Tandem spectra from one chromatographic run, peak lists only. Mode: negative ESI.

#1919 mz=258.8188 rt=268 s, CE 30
220.8450 496
222.8423 999
258.8202 47

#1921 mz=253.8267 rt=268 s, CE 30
217.8498 999
253.8286 45

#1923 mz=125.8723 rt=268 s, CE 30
59.8806 119
70.3643 109
119.5768 112
125.8727 999

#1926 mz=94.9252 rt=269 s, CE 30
59.1348 50
60.0456 53
94.9251 999

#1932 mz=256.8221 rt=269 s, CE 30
220.8453 999
256.8227 35

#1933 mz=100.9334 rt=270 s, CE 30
50.9417 207
100.9333 999

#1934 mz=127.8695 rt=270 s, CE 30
52.4575 144
63.5506 162
76.2707 170
101.5296 166
120.2477 174
127.8695 999

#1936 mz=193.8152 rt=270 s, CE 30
158.8461 999
193.8152 536

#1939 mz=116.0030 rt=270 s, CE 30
72.8874 412
89.0145 689
99.9258 999
100.0410 541

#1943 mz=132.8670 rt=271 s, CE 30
93.2812 26
126.5370 29
132.8670 999

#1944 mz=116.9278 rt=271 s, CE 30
73.0295 48
99.9258 232
102.9301 35
116.9278 999

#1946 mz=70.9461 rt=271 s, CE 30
52.8926 999

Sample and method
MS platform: Thermo Q Exactive HF hybrid Orbitrap
Study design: HEK293T cells transfected with GFP or SCCPDH-Myc were treated with DMSO or the CF corrector VX-445 to probe the off-target SCCPDH. Untargeted metabolomics tests whether SCCPDH overexpression alters amino acid metabolism and whether VX-445 gives opposite changes.
Run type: pooled QC
This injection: material: HEK cells; chromatography: HILIC; XBridge BEH Amide (100 x 2.1mm,2.5um)
Title: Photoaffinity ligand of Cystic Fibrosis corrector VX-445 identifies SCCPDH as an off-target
